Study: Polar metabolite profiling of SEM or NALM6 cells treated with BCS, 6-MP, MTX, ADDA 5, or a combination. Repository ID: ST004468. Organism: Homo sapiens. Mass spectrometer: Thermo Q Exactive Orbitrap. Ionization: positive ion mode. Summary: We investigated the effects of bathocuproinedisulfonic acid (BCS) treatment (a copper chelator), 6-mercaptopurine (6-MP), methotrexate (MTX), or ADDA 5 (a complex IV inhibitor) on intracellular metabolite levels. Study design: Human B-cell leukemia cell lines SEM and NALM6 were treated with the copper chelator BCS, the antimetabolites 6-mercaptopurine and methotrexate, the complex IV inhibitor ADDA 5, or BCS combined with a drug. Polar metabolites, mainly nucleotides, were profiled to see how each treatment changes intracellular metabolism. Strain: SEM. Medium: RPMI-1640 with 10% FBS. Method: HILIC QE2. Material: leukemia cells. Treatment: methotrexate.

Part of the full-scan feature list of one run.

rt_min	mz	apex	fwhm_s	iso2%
10.51	518.125	1.9e5	12	-
10.51	143.045	1.9e5	46	-
10.51	458.104	1.8e5	10	-
10.51	133.080	1.7e5	506	-
10.53	296.097	1.8e6	22	-
10.53	277.103	1.3e6	6	-
10.53	368.082	1.1e6	29	-
10.53	260.076	9.3e5	51	-
10.53	324.092	9.0e5	29	-
10.53	133.061	6.2e5	21	-
10.53	101.071	5.1e5	7	-
10.53	198.076	5.1e5	6	-
10.53	233.077	4.7e5	26	-
10.53	415.119	4.7e5	21	-
10.53	242.066	3.8e5	31	-
10.53	289.055	3.4e5	7	-
10.53	141.018	2.9e5	23	-
10.53	408.113	2.8e5	65	-
10.53	217.082	2.8e5	26	-
10.53	314.134	2.7e5	108	-
10.53	232.101	2.6e5	47	-
10.53	358.098	2.4e5	24	-
10.53	129.066	2.3e5	22	-
10.53	343.113	2.2e5	26	-
10.53	389.119	2.2e5	40	-
10.53	361.124	2.1e5	41	-
10.53	432.125	1.8e5	82	-
10.53	255.061	1.8e5	22	-
10.53	372.103	1.8e5	19	-
10.53	435.124	1.7e5	44	-
10.53	167.034	1.6e5	18	-
10.53	233.085	1.5e5	52	-
10.56	244.045	1.5e6	16	-
10.56	168.029	7.7e5	13	-
10.56	350.119	7.4e5	18	-
10.56	221.077	6.5e5	62	-
10.56	171.040	6.2e5	19	-
10.56	158.045	5.4e5	18	-
10.56	317.061	3.2e5	15	-
10.56	335.097	2.2e5	38	-
10.56	382.145	1.8e5	25	-
10.58	367.098	1.6e6	63	-
10.58	218.077	7.3e5	13	-
10.58	186.040	4.2e5	13	-
10.58	226.056	4.2e5	13	-
10.58	571.125	2.1e5	12	-
10.58	375.090	1.7e5	30	-
10.58	607.101	1.6e5	10	-
10.58	355.098	1.6e5	31	-
10.61	459.088	2.1e5	68	-
10.63	288.071	4.8e5	18	-
10.63	404.130	4.8e5	81	-
10.63	246.061	3.6e5	24	-
10.63	325.064	3.4e5	31	-
10.63	262.103	3.0e5	41	-
10.63	200.067	2.8e5	13	-
10.63	439.020	2.2e5	9	-
10.63	395.093	1.6e5	28	-
10.63	406.038	1.6e5	13	-
10.66	332.109	4.2e5	21	-
10.66	245.113	2.9e5	15	-
10.66	183.040	2.1e5	16	-
10.66	353.108	2.0e5	43	-
10.68	201.051	4.7e5	13	-
10.68	345.056	3.3e5	40	-
10.68	209.003	1.8e5	15	-
10.71	371.129	1.7e6	34	-
10.73	244.191	2.7e5	473	-
10.73	220.093	2.5e5	41	-
10.73	357.140	2.3e5	37	-
10.76	230.114	1.6e6	30	-
10.76	172.024	5.6e5	15	-
10.76	335.073	4.9e5	13	-
10.76	390.103	3.7e5	34	-
10.76	391.068	2.2e5	24	-
10.80	264.071	7.6e5	38	-
10.80	306.082	4.1e5	62	-
10.80	626.119	2.8e5	15	-
10.83	598.001	1.3e6	22	14
10.83	280.066	5.2e5	16	-
10.83	466.131	3.2e5	84	-
10.83	223.075	2.5e5	12	-
10.83	337.135	2.4e5	44	-
10.83	475.095	2.3e5	24	-
10.83	285.094	2.2e5	137	-
10.83	315.082	2.0e5	83	-
10.85	319.077	1.2e6	21	-
10.85	112.087	6.9e5	37	-
10.85	295.077	5.2e5	13	-
10.85	230.027	4.8e5	34	-
10.85	474.099	3.1e5	13	-
10.85	360.055	2.9e5	25	-
10.85	530.126	1.5e5	10	-
10.88	430.109	1.5e6	24	-
10.88	216.087	5.3e5	6	-
10.88	385.027	3.6e5	13	-
10.88	517.130	2.4e5	40	-
10.88	386.081	2.4e5	33	-
10.88	415.098	1.9e5	69	-
10.88	263.050	1.6e5	12	-
